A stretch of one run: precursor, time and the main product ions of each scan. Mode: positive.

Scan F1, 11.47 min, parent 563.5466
563.548;100%,561.442;54%,451.402;32%,560.633;23%,560.500;19%,282.342;18%,561.654;13%,149.000;12%,451.516;12%,561.521;12%,515.422;12%,226.999;11%,192.982;11%,517.456;10%

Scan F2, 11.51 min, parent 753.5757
320.149;100%,749.530;39%,253.105;32%,690.514;27%,689.509;25%,750.528;25%,696.513;24%,338.158;24%,274.150;21%,126.034;20%,117.090;20%,751.502;20%,109.063;18%,358.238;18%

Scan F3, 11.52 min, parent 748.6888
748.687;100%,688.654;40%,689.655;26%,745.692;21%,666.667;20%,744.689;18%,554.529;12%,251.143;11%,667.674;11%,576.506;10%,746.699;10%,636.544;10%,442.375;9%,228.132;9%

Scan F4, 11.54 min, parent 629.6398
629.638;100%,497.481;11%,253.241;10%,91.013;9%,543.615;9%,177.191;9%,232.739;9%,137.159;9%,257.760;9%,373.315;9%,598.095;9%,134.077;8%,627.166;8%,186.209;8%

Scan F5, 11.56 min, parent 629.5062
629.505;100%,627.638;6%,438.319;6%,339.230;6%,166.157;5%,160.126;5%,542.420;5%,291.003;5%,438.848;5%,427.358;5%,627.040;5%,312.263;4%,287.214;4%,355.109;4%

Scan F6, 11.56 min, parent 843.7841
843.787;100%,783.750;26%,761.760;18%,784.754;17%,785.749;9%,762.745;9%,618.566;9%,307.248;8%,371.237;8%,87.063;8%,841.897;8%,555.261;8%,219.178;8%,802.704;8%

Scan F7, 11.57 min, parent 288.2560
175.101;100%,288.254;71%,186.094;69%,286.242;41%,147.097;33%,188.113;23%,176.106;21%,202.130;18%,187.097;15%,104.067;14%,133.101;14%,189.120;12%,130.096;12%,89.901;11%

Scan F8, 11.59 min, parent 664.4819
661.464;100%,664.482;75%,662.467;62%,226.957;14%,629.373;13%,132.102;13%,549.344;11%,87.046;8%,216.918;8%,244.162;8%,451.014;8%,512.555;8%,157.105;8%,525.434;8%

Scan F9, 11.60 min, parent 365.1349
349.315;100%,162.050;96%,280.751;93%,90.980;85%,183.185;73%,184.897;70%,184.168;66%,164.002;62%,252.144;62%,243.101;59%,131.163;53%,233.110;49%,213.009;44%,363.178;41%

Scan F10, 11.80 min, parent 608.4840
608.486;100%,311.331;13%,591.695;12%,505.358;10%,117.102;9%,356.674;9%,605.386;9%,552.523;9%,588.937;9%,605.591;9%,606.524;8%,606.639;8%,297.318;8%,430.323;8%

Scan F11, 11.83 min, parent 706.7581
706.753;100%,124.127;31%,595.600;26%,474.474;25%,594.596;24%,380.862;18%,530.545;18%,548.573;17%,276.261;16%,260.246;16%,177.221;14%,249.262;14%,308.282;13%,705.219;12%

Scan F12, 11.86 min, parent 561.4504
561.448;100%,559.503;49%,559.640;31%,515.415;24%,516.435;18%,169.083;16%,357.229;14%,308.336;14%,112.076;13%,183.100;13%,121.014;13%,176.116;13%,262.982;13%,347.000;13%

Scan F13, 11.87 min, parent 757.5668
757.568;100%,516.379;14%,502.534;14%,115.076;11%,261.190;11%,754.542;11%,515.388;10%,411.297;10%,246.839;10%,200.123;10%,313.206;9%,753.580;9%,233.175;9%,380.242;9%

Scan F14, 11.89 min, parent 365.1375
158.965;100%,183.183;73%,157.084;64%,90.981;63%,305.155;62%,162.046;61%,184.892;60%,301.873;60%,204.017;58%,111.117;56%,153.090;56%,242.111;55%,140.139;52%,219.082;46%

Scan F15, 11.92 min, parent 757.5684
757.567;100%,645.443;9%,223.062;4%,545.358;4%,646.433;3%,215.147;3%,648.461;3%,233.178;3%,394.978;3%,429.081;3%,250.194;3%,223.098;3%,145.128;3%,214.137;2%

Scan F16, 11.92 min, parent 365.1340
162.048;100%,363.193;85%,90.975;70%,265.077;65%,267.162;60%,124.060;58%,202.217;56%,349.326;55%,184.889;52%,80.945;51%,183.185;46%,299.190;45%,99.939;44%,324.335;41%

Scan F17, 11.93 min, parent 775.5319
775.532;100%,409.273;20%,283.075;19%,772.480;16%,87.079;15%,193.112;15%,641.927;15%,247.109;15%,131.032;14%,717.571;14%,500.390;14%,117.087;14%,287.172;13%,303.140;13%

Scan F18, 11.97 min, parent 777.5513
777.553;100%,775.538;71%,391.255;24%,735.590;18%,775.605;18%,283.078;16%,404.171;15%,286.117;14%,717.510;14%,409.268;13%,130.162;11%,603.377;11%,523.411;10%,242.928;10%

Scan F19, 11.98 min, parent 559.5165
559.522;100%,158.964;39%,102.140;30%,516.308;30%,557.429;28%,169.084;26%,226.955;26%,90.977;23%,189.027;23%,557.565;21%,161.017;20%,295.121;20%,187.214;20%,457.283;20%

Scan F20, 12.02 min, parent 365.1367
322.209;100%,184.171;86%,305.155;78%,162.047;69%,173.138;69%,360.754;64%,200.117;63%,316.221;61%,255.028;58%,190.111;54%,213.016;41%,294.195;39%

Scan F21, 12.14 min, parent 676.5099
676.516;100%,674.492;82%,673.539;77%,240.200;74%,186.127;66%,673.923;62%,261.083;57%,147.041;55%,393.160;55%,595.508;52%,286.205;51%,430.920;51%,103.062;50%,133.983;50%

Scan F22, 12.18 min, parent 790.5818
790.576;100%,678.465;16%,345.726;16%,130.159;15%,149.088;15%,786.502;15%,362.170;14%,307.150;14%,618.440;14%,551.014;14%,106.972;13%,379.290;13%,467.207;13%,335.217;13%

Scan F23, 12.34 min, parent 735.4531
735.450;100%,733.479;26%,243.938;22%,83.038;22%,689.454;20%,131.038;19%,366.892;19%,279.084;19%,261.251;18%,733.542;18%,218.919;18%,357.311;18%,405.225;17%,485.188;17%

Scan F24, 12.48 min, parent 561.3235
561.325;100%,559.510;86%,559.374;56%,515.312;30%,457.273;22%,132.988;18%,90.972;15%,325.018;14%,217.075;14%,558.326;14%,537.389;13%,135.001;13%,558.444;13%,128.114;13%

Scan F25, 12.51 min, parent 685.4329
577.366;100%,685.433;96%,241.071;75%,239.054;62%,683.430;59%,295.118;54%,169.048;52%,465.247;52%,195.065;50%,297.135;43%,221.043;42%,216.920;36%,578.385;34%,577.423;33%

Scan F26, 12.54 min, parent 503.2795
503.281;100%,457.273;33%,277.879;19%,445.398;19%,501.372;19%,433.021;18%,232.970;18%,176.045;17%,319.142;17%,301.211;17%,329.170;17%,341.201;17%,371.152;17%,184.885;16%

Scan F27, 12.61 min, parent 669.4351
669.443;100%,226.950;51%,311.296;38%,158.963;34%,667.574;34%,239.053;26%,666.647;25%,397.039;23%,468.203;23%,282.062;23%,510.551;22%,644.425;22%,199.053;22%,352.828;21%

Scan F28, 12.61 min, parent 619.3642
619.368;100%,617.478;26%,616.452;24%,573.359;17%,617.397;15%,420.319;14%,209.115;14%,111.115;13%,214.994;13%,531.345;13%,162.051;12%,285.125;12%,431.280;12%,400.981;12%

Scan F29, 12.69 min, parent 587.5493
587.551;100%,158.970;27%,585.444;19%,300.990;15%,193.014;15%,120.005;15%,329.253;15%,181.948;14%,224.858;14%,461.304;13%,199.129;13%,440.908;13%,509.273;13%,216.927;12%

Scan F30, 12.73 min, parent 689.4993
689.500;100%,686.433;38%,579.379;19%,216.922;17%,578.354;16%,577.377;16%,687.375;16%,162.046;15%,687.523;15%,241.070;14%,244.975;13%,379.212;13%,465.247;12%,264.966;12%

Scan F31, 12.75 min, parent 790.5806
790.579;100%,786.584;40%,787.590;37%,226.951;17%,279.082;14%,186.122;14%,787.470;14%,469.206;13%,120.003;13%,788.585;13%,237.083;12%,87.048;12%,335.147;12%,208.887;11%

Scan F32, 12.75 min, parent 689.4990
689.501;100%,577.376;22%,686.435;18%,579.388;12%,686.559;12%,611.131;11%,193.127;10%,687.447;10%,124.950;10%,579.481;10%,337.207;9%,519.017;9%,253.147;8%,543.831;8%

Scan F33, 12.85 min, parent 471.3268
471.324;100%,469.383;21%,107.974;17%,212.238;16%,387.260;13%,429.269;13%,124.085;12%,215.176;12%,311.178;12%,266.847;11%,173.129;11%,132.983;10%,343.107;10%,430.448;10%

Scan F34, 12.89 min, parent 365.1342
97.100;100%,345.275;91%,329.163;87%,307.785;72%,233.747;69%,363.161;63%,365.134;63%,319.220;56%,363.135;52%,221.124;51%,183.184;49%,162.992;33%

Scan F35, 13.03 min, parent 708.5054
663.451;100%,607.386;100%,551.321;77%,495.259;55%,608.392;53%,552.330;33%,664.450;32%,496.265;26%,609.394;18%,705.430;17%,665.457;15%,323.169;15%,705.533;15%,304.150;14%

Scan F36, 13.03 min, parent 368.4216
368.421;100%,324.322;13%,85.118;3%,263.205;3%,303.125;3%,325.318;3%,175.056;3%,77.051;3%,325.349;2%,199.138;2%,366.399;2%,310.367;2%,110.104;2%,323.285;2%

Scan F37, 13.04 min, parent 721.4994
685.430;100%,551.325;13%,608.390;12%,607.392;10%,718.554;7%,703.445;6%,719.614;6%,686.426;6%,719.553;6%,175.127;5%,663.452;5%,133.086;5%,664.444;5%,577.508;4%

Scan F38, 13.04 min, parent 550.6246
550.623;100%,547.360;13%,158.961;11%,298.351;10%,120.102;8%,273.167;8%,219.127;8%,89.060;7%,130.169;7%,548.608;7%,218.069;7%,175.033;7%,253.122;7%,297.335;7%

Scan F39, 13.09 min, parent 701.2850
701.287;100%,462.201;43%,350.096;37%,592.318;34%,698.316;32%,286.093;28%,322.107;24%,298.918;22%,210.087;21%,226.908;21%,574.402;20%,253.054;18%,117.870;18%,216.883;17%

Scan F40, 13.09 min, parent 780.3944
663.333;100%,607.281;72%,118.064;36%,552.233;35%,608.287;34%,551.231;31%,664.345;30%,495.178;30%,665.336;26%,609.296;20%,383.070;20%,510.760;19%,610.363;18%,118.101;15%

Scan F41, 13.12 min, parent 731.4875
687.441;100%,686.437;66%,688.443;14%,685.436;6%,704.443;5%,689.447;3%,727.497;3%,705.448;3%,607.397;2%,685.525;2%,727.451;2%

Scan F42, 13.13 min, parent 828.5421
166.097;100%,685.433;21%,165.114;20%,124.088;11%,167.101;10%,686.444;9%,175.133;9%,117.087;8%,226.951;8%,218.922;8%,162.068;8%,495.233;8%,763.503;8%,426.922;7%

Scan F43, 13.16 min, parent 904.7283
242.284;100%,663.451;50%,243.290;31%,664.450;19%,241.174;11%,607.388;11%,226.953;10%,902.625;10%,608.389;10%,551.323;9%,261.170;9%,362.926;9%,904.734;8%,430.912;8%

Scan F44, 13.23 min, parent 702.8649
226.952;100%,158.967;37%,362.925;21%,430.917;18%,294.938;15%,242.928;10%,498.948;10%,106.949;9%,343.872;8%,293.875;8%,565.521;8%,200.954;7%,216.918;7%,162.993;7%

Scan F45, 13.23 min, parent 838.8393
226.952;100%,362.928;71%,178.121;31%,430.914;26%,158.966;19%,498.898;18%,294.945;16%,566.889;12%,179.068;11%,179.133;11%,835.601;10%,200.118;10%,306.355;9%,90.979;9%

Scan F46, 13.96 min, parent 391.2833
149.023;100%,150.027;20%,253.897;18%,230.900;17%,193.989;16%,347.208;15%,269.935;15%,213.980;15%,249.073;15%,184.954;14%,282.907;14%,131.004;14%,318.895;14%,182.884;14%

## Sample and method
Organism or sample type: Pseudomonas aeruginosa
MS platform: maXis
Preparation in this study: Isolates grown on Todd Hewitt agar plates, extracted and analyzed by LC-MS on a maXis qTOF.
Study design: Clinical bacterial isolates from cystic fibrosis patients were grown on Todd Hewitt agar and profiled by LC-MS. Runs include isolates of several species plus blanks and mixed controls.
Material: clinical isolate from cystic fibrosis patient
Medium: Todd Hewitt agar
Study: CF Strains Todd Hewitt Agar
Keywords: Cystic fibrosis, bacterial isolates
